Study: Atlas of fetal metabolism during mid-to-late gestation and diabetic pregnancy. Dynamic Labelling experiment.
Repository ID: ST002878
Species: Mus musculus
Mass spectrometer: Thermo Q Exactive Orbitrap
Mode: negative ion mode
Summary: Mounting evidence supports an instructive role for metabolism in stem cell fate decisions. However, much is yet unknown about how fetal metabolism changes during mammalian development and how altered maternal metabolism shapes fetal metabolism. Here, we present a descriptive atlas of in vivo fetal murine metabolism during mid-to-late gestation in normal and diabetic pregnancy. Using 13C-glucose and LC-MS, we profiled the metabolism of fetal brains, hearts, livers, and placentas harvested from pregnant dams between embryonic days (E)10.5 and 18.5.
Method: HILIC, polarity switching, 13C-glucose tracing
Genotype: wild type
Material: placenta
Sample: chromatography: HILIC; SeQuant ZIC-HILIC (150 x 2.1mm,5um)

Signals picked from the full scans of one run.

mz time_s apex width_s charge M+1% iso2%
176.0007 255 4.3e4 16 - - -
229.0578 255 3.3e4 19 - - -
455.0821 255 2.6e4 67 - - -
121.0503 255 2.4e4 76 - - -
176.0702 255 2.2e4 26 - - -
253.1183 255 1.6e4 23 - - -
269.1018 255 1.4e4 42 - - -
209.0222 255 1.3e4 13 - - -
436.0758 255 1.1e4 23 - - -
221.0651 258 9.8e4 28 - - -
122.9741 258 7.1e4 60 - - -
106.9792 258 4.8e4 16 - - -
437.0721 258 4.1e4 32 - - -
170.0778 258 4.0e4 26 - - -
225.0536 258 3.6e4 26 - - -
219.0970 258 3.6e4 26 - - -
130.0693 258 2.6e4 25 - - -
199.0960 258 2.3e4 103 - - -
250.0556 258 2.1e4 32 - - -
70.0283 258 1.7e4 23 - - -
283.0670 258 1.6e4 13 - - -
138.0543 258 1.4e4 49 - - -
328.1537 258 1.3e4 45 - - -
229.0704 258 1.3e4 42 - - -
360.1270 258 1.2e4 19 - - -
184.0601 258 1.1e4 39 - - -
183.1010 258 1.1e4 42 - - -
528.0508 258 1.1e4 23 - - -
337.0426 261 1.9e5 35 1 19 -
187.0403 261 8.5e4 13 - - -
158.0806 261 7.9e4 41 - - -
366.1023 261 4.3e4 32 - - -
204.9691 261 4.1e4 19 - - -
174.0154 261 3.9e4 16 - - -
246.9799 261 3.2e4 19 - - -
324.1646 261 3.0e4 28 - - -
113.0592 261 2.8e4 135 - - -
159.0282 261 2.7e4 25 - - -
229.0469 261 2.6e4 16 - - -
288.9905 261 2.4e4 13 - - -
253.0372 261 2.2e4 22 - - -
185.0553 261 1.9e4 49 - - -
417.1777 261 1.7e4 26 - - -
206.0759 261 1.7e4 22 - - -
220.8857 261 1.5e4 32 - - -
172.0963 261 1.4e4 16 - - -
114.9565 261 1.1e4 39 - - -
126.0545 261 1.1e4 52 - - -
266.0882 261 1.0e4 13 - - -
130.0805 264 1.4e5 35 - - -
203.0658 264 1.2e5 28 - - -
161.0438 264 1.1e5 25 - - -
113.0228 264 9.4e4 28 - - -
224.0888 264 8.6e4 31 - - -
183.0258 264 7.2e4 31 - - -
205.0078 264 6.1e4 22 - - -
182.0555 264 5.9e4 28 - - -
117.0541 264 3.3e4 58 - - -
141.0151 264 2.7e4 25 - - -
123.0049 264 2.2e4 13 - - -
386.1801 264 2.0e4 92 - - -
208.9842 264 1.9e4 42 - - -
177.0904 264 1.6e4 49 - - -
255.1086 264 1.5e4 13 - - -
130.9295 264 1.1e4 49 - - -
108.0199 264 1.0e4 42 - - -
75.0072 268 2.0e5 22 - - -
294.9919 268 1.4e5 15 - - -
185.0204 268 1.4e5 28 - - -
393.0824 268 6.9e4 12 - - -
103.0133 268 6.4e4 19 - - -
286.0895 268 6.2e4 34 - - -
91.0296 268 4.7e4 12 - - -
270.1004 268 3.5e4 31 - - -
180.0988 268 2.9e4 28 - - -
293.9958 268 2.6e4 15 - - -
404.1655 268 2.4e4 50 - - -
256.0924 268 1.9e4 29 - - -
185.0052 268 1.9e4 15 - - -
97.0279 268 1.7e4 19 - - -
182.9871 268 1.4e4 42 - - -
239.0583 268 1.4e4 48 - - -
196.0633 268 1.2e4 13 - - -
99.0072 271 1.2e5 31 - - -
342.1210 271 1.2e5 15 - - -
142.9945 271 1.0e5 34 - - -
188.0345 271 8.6e4 22 - - -
83.0123 271 5.0e4 66 - - -
180.0320 271 4.5e4 47 - - -
359.1228 271 4.3e4 28 - - -
262.0271 271 2.3e4 16 - - -
249.0537 271 2.1e4 35 - - -
230.1021 271 1.4e4 38 - - -
136.9413 271 1.2e4 45 - - -
155.0445 274 2.1e5 34 - - -
100.0388 274 1.6e5 19 - - -
322.0584 274 1.3e5 15 - - -
157.0238 274 8.6e4 21 - - -
265.1214 274 5.7e4 12 - - -
307.1034 274 4.6e4 25 - - -
305.0277 274 4.2e4 25 - - -
351.0542 274 3.4e4 15 - - -
340.1294 274 3.2e4 12 - - -
492.1689 274 2.9e4 21 - - -
350.1073 274 2.4e4 38 - - -
478.1589 274 2.3e4 18 - - -
173.0247 274 2.1e4 25 - - -
269.2474 274 1.8e4 125 - - -
240.1421 274 1.8e4 135 - - -
406.1323 277 1.9e5 25 1 18 -
160.0962 277 1.8e5 31 1 10 -
259.1286 277 1.6e5 41 1 10 -
113.0340 277 1.5e5 25 1 11 -
270.0823 277 1.3e5 25 1 27 -
301.1188 277 9.8e4 9 - - -
143.0333 277 6.7e4 53 - - -
281.0876 277 6.5e4 21 - - -
348.0894 277 5.2e4 28 - - -
272.0888 277 4.2e4 25 - - -
225.0979 277 4.1e4 28 - - -
148.0500 277 3.3e4 89 - - -
265.0770 277 2.6e4 25 - - -
199.0362 277 2.0e4 25 - - -
158.9685 277 1.5e4 21 - - -
264.1075 280 1.6e5 21 1 15 16
187.0834 280 1.3e5 47 - - -
158.1169 280 1.1e5 31 - - -
268.0693 280 1.1e5 25 - - -
304.1024 280 9.9e4 15 - - -
615.3428 280 8.7e4 19 - - -
267.0574 280 5.7e4 25 - - -
470.1867 280 5.7e4 21 - - -
293.1130 280 5.7e4 40 - - -
247.1649 280 5.3e4 12 - - -
849.4999 280 4.9e4 15 1 47 -
192.0320 280 4.8e4 44 - - -
267.0604 280 4.6e4 18 - - -
222.0344 280 4.2e4 31 - - -
220.1175 280 3.6e4 34 - - -
584.3009 280 3.2e4 18 - - -
105.0442 280 3.0e4 116 - - -
150.0656 280 3.0e4 148 - - -
107.0235 280 2.9e4 144 - - -
267.0840 280 2.9e4 25 - - -
217.0146 280 2.8e4 25 - - -
582.2467 280 2.7e4 15 - - -
77.9681 280 2.2e4 135 - - -
213.0761 280 2.2e4 138 - - -
699.3247 280 2.1e4 12 - - -
587.2657 280 1.7e4 12 - - -
262.1436 280 1.7e4 79 - - -
176.0912 280 1.6e4 22 - - -
96.9832 280 1.5e4 61 - - -
205.1583 280 1.4e4 106 - - -
384.1505 283 1.4e5 22 1 19 -
116.0658 283 1.1e5 28 - - -
295.1494 283 1.0e5 22 - - -
419.0616 283 7.4e4 37 - - -
128.0701 283 7.1e4 37 - - -
381.1861 283 6.5e4 19 - - -
498.2644 283 5.7e4 19 - - -
732.4212 283 5.0e4 15 - - -
116.0756 283 4.3e4 22 - - -
189.0753 283 4.2e4 37 - - -
964.5237 283 4.2e4 19 1 48 -
302.1859 283 3.7e4 12 - - -
966.5781 283 3.3e4 12 - - -
182.0477 283 3.1e4 22 - - -
152.0468 283 2.9e4 19 - - -
501.2292 283 2.9e4 19 - - -
212.0580 283 2.5e4 25 - - -
116.0779 283 2.5e4 22 - - -
173.0441 283 2.5e4 96 - - -
133.0504 283 2.5e4 109 - - -
190.0705 283 2.4e4 60 - - -
162.0756 283 2.4e4 19 - - -
253.0851 283 2.0e4 112 - - -
233.0766 283 1.9e4 21 - - -
159.0759 283 1.8e4 22 - - -
138.0656 283 1.8e4 89 - - -
147.0658 283 1.6e4 59 - - -
78.9653 283 1.5e4 112 - - -
242.1133 283 1.4e4 15 - - -
82.0395 283 1.3e4 51 - - -
171.0758 286 1.8e5 22 - - -
241.0370 286 1.7e5 19 1 22 -
160.0598 286 1.5e5 28 - - -
81.0443 286 1.4e5 22 - - -
171.0646 286 1.3e5 28 - - -
198.9902 286 1.1e5 25 - - -
434.2095 286 1.1e5 25 1 19 -
325.1124 286 9.9e4 31 - - -
142.0646 286 9.9e4 16 - - -
125.0340 286 8.5e4 25 - - -
134.0806 286 7.4e4 28 - - -
613.2881 286 7.4e4 25 1 31 -
140.0701 286 7.1e4 60 - - -
141.0653 286 6.9e4 16 - - -
127.0748 286 6.9e4 34 - - -
159.0911 286 6.8e4 16 - - -
181.0351 286 6.5e4 19 - - -
157.0965 286 5.7e4 31 - - -
116.0734 286 5.4e4 31 - - -
551.2880 286 5.1e4 25 - - -
267.0334 286 5.0e4 28 - - -
422.1062 286 4.6e4 25 - - -
116.0637 286 4.5e4 22 - - -
204.0784 286 4.4e4 19 - - -
134.0343 286 4.1e4 156 - - -
496.2097 286 3.8e4 25 - - -
200.1026 286 3.4e4 25 - - -
265.0557 286 3.3e4 19 - - -
209.0652 286 3.2e4 22 - - -
246.1083 286 3.1e4 28 - - -
316.0649 286 3.0e4 18 - - -
127.0132 286 2.8e4 16 - - -
192.1014 286 2.8e4 34 - - -
157.0754 286 2.5e4 12 - - -
211.1073 286 2.5e4 63 - - -
184.1073 286 2.5e4 34 - - -
164.9533 286 2.5e4 138 - - -
165.0753 286 2.4e4 15 - - -
207.0492 286 2.4e4 34 - - -
143.0446 286 2.4e4 25 - - -
294.1777 286 2.3e4 73 - - -
279.0974 286 2.1e4 34 - - -
226.1070 286 2.1e4 99 - - -
174.0755 286 2.1e4 47 - - -
307.1651 286 2.0e4 37 - - -
266.0883 286 2.0e4 16 - - -
99.0184 286 1.9e4 135 - - -
150.0214 286 1.9e4 22 - - -
617.3492 286 1.7e4 12 - - -
412.2280 286 1.5e4 16 - - -
291.1986 286 1.4e4 73 - - -
880.5420 289 1.5e5 19 1 37 -
763.4635 289 1.4e5 25 1 38 -
529.3061 289 1.3e5 22 1 22 -
116.0663 289 1.2e5 19 - - -
646.3850 289 1.1e5 22 1 32 -
216.0975 289 9.0e4 22 - - -
86.0232 289 8.3e4 31 - - -
730.3667 289 7.6e4 25 1 32 -
317.1312 289 7.1e4 25 - - -
847.4458 289 6.8e4 25 1 38 -
168.0398 289 6.3e4 18 - - -
118.0743 289 6.0e4 31 - - -
443.1218 289 5.7e4 28 - - -
156.0622 289 4.9e4 31 - - -
997.6203 289 4.6e4 22 - - -
262.0531 289 4.1e4 22 - - -
668.3666 289 3.8e4 22 - - -
112.9840 289 3.7e4 146 - - -
166.0601 289 3.4e4 119 - - -
134.9714 289 3.2e4 37 - - -
200.0524 289 2.4e4 22 - - -
283.1319 289 2.4e4 22 - - -
138.9690 289 2.3e4 48 - - -
211.0821 289 2.2e4 28 - - -
172.0962 289 2.0e4 58 - - -
195.0495 289 2.0e4 37 - - -
116.0563 289 2.0e4 19 - - -
236.1040 289 1.9e4 112 - - -
227.0911 289 1.9e4 76 - - -
188.0913 289 1.9e4 66 - - -
158.0595 289 1.7e4 13 - - -
111.0548 289 1.7e4 25 - - -
174.9761 289 1.6e4 16 - - -
244.1177 289 1.6e4 22 - - -
161.0551 289 1.6e4 16 - - -
785.4453 289 1.6e4 19 - - -
170.0937 289 1.6e4 22 - - -
155.0809 289 1.6e4 22 - - -
177.0905 289 1.5e4 45 - - -
144.0285 289 1.4e4 19 - - -
186.0764 289 1.4e4 25 - - -
208.0964 289 1.3e4 99 - - -
145.0602 292 1.6e5 31 - - -
253.0179 292 1.5e5 22 - - -
118.0493 292 1.1e5 31 - - -
108.0187 292 1.1e5 22 - - -
116.0743 292 1.1e5 31 - - -
433.1916 292 1.0e5 31 1 21 -
103.0385 292 1.0e5 37 - - -
152.0215 292 8.9e4 19 - - -
357.1238 292 7.9e4 31 - - -
240.0450 292 7.7e4 37 - - -
401.1133 292 5.3e4 31 - - -
154.0605 292 4.5e4 31 - - -
201.0865 292 4.2e4 25 - - -
512.1835 292 4.0e4 18 - - -
249.0455 292 3.8e4 31 - - -
252.0215 292 3.8e4 16 - - -
518.1916 292 3.6e4 28 - - -
187.0960 292 3.5e4 132 - - -
863.4194 292 3.4e4 18 - - -
290.0867 292 3.4e4 58 - - -
746.3405 292 3.4e4 16 - - -
629.2623 292 3.1e4 19 - - -
261.1484 292 3.0e4 138 - - -
185.1531 292 2.7e4 141 - - -
312.0899 292 2.6e4 28 - - -
94.9914 292 2.6e4 135 - - -
635.2700 292 2.6e4 25 - - -
752.3486 292 2.4e4 25 - - -
199.0597 292 2.4e4 102 - - -
221.1533 292 2.4e4 73 - - -
156.0651 292 2.1e4 89 - - -
338.1077 292 2.1e4 25 - - -
215.0542 292 2.0e4 128 - - -
182.0418 292 1.9e4 13 - - -
215.0911 292 1.8e4 76 - - -
169.1041 292 1.8e4 16 - - -
178.9922 292 1.5e4 25 - - -
108.0278 295 7.3e4 19 - - -
300.0091 295 6.0e4 25 - - -
417.0873 295 5.2e4 22 - - -
284.0349 295 4.5e4 34 - - -
373.0976 295 4.2e4 16 - - -
132.0285 295 3.7e4 38 - - -
256.0192 295 3.5e4 28 - - -
102.0626 295 3.3e4 140 - - -
166.0461 295 2.8e4 70 - - -
238.0086 295 2.5e4 13 - - -
188.9805 295 2.4e4 19 - - -
196.0553 295 2.4e4 34 - - -
127.9710 295 1.9e4 28 - - -
307.0831 295 1.8e4 25 - - -
94.9759 295 1.4e4 109 - - -
239.0583 295 1.4e4 42 - - -
269.1018 295 1.2e4 25 - - -
119.0333 298 1.1e5 25 - - -
343.1128 298 4.5e4 22 - - -
177.0389 298 2.4e4 29 - - -
202.0819 298 2.3e4 38 - - -
150.0472 298 1.4e4 13 - - -
166.0163 301 6.6e4 41 - - -
302.0534 301 3.6e4 16 - - -
241.0928 301 3.3e4 29 - - -
262.0272 301 2.9e4 12 - - -
337.9635 301 2.3e4 13 - - -
376.1163 301 2.3e4 25 - - -
126.0544 301 2.2e4 22 - - -
155.0003 301 2.0e4 13 - - -
74.9892 301 1.3e4 61 - - -
146.9858 301 1.1e4 33 - - -
254.0327 305 7.0e4 22 - - -
176.0312 305 5.4e4 22 - - -
216.0239 305 2.9e4 13 - - -
184.9662 305 2.5e4 39 - - -
175.0232 305 1.5e4 19 - - -
252.0649 305 1.4e4 16 - - -
166.9558 305 1.4e4 23 - - -
95.0235 305 1.3e4 20 - - -
110.0595 308 1.6e5 22 - - -
122.9659 308 1.6e5 39 - - -
244.9044 308 1.4e5 26 - - -
131.0446 308 1.4e5 23 - - -
140.9765 308 8.8e4 39 - - -
188.9378 308 8.5e4 26 - - -
172.9563 308 7.8e4 29 - - -
310.8762 308 6.5e4 23 - - -
154.9457 308 5.6e4 29 - - -
162.9588 308 5.6e4 20 - - -
228.9304 308 5.5e4 20 - - -
169.0005 308 4.6e4 23 - - -
92.0490 308 4.6e4 25 - - -
223.0267 308 4.4e4 29 - - -
432.8134 308 3.9e4 16 - - -
457.1541 308 3.8e4 32 - - -
212.0219 308 3.5e4 16 - - -
131.0332 308 3.3e4 48 - - -
350.8683 308 3.2e4 16 - - -
231.9979 308 3.1e4 19 - - -
292.1654 308 3.0e4 25 - - -
192.0052 308 3.0e4 19 - - -
206.9484 308 2.6e4 23 - - -
297.9697 308 2.6e4 13 - - -
253.9048 308 2.5e4 23 - - -
187.9327 308 2.1e4 26 - - -
313.9438 308 2.0e4 13 - - -
211.0380 308 1.7e4 20 - - -
446.0953 308 1.7e4 26 - - -
163.0526 308 1.4e4 13 - - -
189.0390 308 1.4e4 13 - - -
132.9219 308 1.4e4 19 - - -
122.0231 308 1.3e4 22 - - -
554.7506 308 1.2e4 13 - - -
94.0282 308 1.1e4 13 - - -
270.0641 311 1.2e5 23 - - -
326.8499 311 1.1e5 26 - - -
222.0968 311 9.2e4 29 - - -
382.8161 311 6.2e4 23 - - -
366.8420 311 5.5e4 20 - - -
448.7875 311 4.7e4 23 - - -
280.1389 311 3.7e4 16 - - -
185.0414 311 3.5e4 13 - - -
145.0492 311 3.5e4 99 - - -
220.0812 311 2.4e4 54 - - -
327.9835 311 2.2e4 16 - - -
